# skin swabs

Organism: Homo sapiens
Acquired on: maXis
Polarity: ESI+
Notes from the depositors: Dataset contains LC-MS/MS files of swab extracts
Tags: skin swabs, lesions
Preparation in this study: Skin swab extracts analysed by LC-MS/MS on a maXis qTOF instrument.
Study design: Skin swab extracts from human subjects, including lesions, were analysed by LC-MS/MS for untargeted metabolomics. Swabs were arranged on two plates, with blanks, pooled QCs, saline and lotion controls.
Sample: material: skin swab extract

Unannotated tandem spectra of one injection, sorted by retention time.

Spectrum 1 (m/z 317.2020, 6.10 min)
       m/e norm. int.
   317.207      100.0
   315.221        9.0
   315.196       14.1
   305.182       16.3
   273.220       33.6
   263.163       10.1
   233.105        8.5
   224.148       23.0
   217.156        9.5
   199.146       19.9

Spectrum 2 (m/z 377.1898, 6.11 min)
       m/e norm. int.
   343.219        4.5
   341.248        7.8
   339.193       16.8
   336.201        6.6
   335.148        9.0
   323.179        5.5
   298.247       12.7
   297.237      100.0
   210.889        4.7
   187.122        7.6

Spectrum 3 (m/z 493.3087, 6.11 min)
       m/e norm. int.
   493.315      100.0
   455.145        8.5
   454.168        6.2
   453.163        5.6
   414.230        6.1
   373.204        7.6
   329.192        5.3
   254.245        5.6
   133.085        6.0
    99.080        5.4

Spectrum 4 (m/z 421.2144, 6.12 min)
       m/e norm. int.
   421.221       13.3
   343.276        2.6
   342.268       16.4
   341.265      100.0

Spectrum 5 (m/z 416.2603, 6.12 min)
       m/e norm. int.
   336.309        8.8
   321.286        1.7
   320.288       22.4
   319.336        2.6
   319.282      100.0
   254.242        1.2
   151.095       11.5
   134.090        1.6
   133.082        4.0
    89.057        2.4

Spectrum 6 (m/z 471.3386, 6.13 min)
       m/e norm. int.
   471.344      100.0
   454.338       31.6
   453.327       57.4
   435.324       32.5
   219.179       56.1
   216.181       25.4
   201.160       44.3
   161.130       30.7
   159.115       35.3
   137.058       24.4

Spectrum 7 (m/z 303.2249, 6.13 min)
       m/e norm. int.
   301.212       36.3
   283.209       31.6
   268.210       38.4
   257.225      100.0
   255.210       31.8
   201.165       45.8
   193.119       96.6
   181.111       27.6
   145.098       33.7
   123.115       92.6

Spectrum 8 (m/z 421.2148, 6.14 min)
       m/e norm. int.
   343.268        3.1
   342.267       16.4
   341.264      100.0

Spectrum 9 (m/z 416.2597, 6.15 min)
       m/e norm. int.
   399.246        2.9
   336.345        2.3
   336.305       12.8
   321.286        3.0
   320.285       17.7
   319.284      100.0
   153.102        3.4
   151.095       18.1
   133.082        2.9
    89.059        2.3

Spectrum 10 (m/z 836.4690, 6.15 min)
       m/e norm. int.
   755.483        7.4
   443.201        7.6
   437.187       14.1
   423.215        6.6
   422.224       15.8
   421.222      100.0
   385.289       10.3
   342.268       24.4
   341.265       83.9
   319.281        6.0

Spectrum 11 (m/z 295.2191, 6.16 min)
       m/e norm. int.
   293.213        9.2
   278.219       19.9
   277.212      100.0
   267.031        7.9
   259.182        7.9
   231.207        8.6
   221.145        7.8
   194.104        7.8
   166.131        9.7
   123.122       10.9

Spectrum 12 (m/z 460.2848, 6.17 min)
       m/e norm. int.
   381.338        4.3
   380.337       15.9
   365.320        1.9
   364.313       19.5
   363.310      100.0
   319.280        2.7
   257.247        2.4
   195.121        7.1
   177.111        2.4
   133.081        4.6
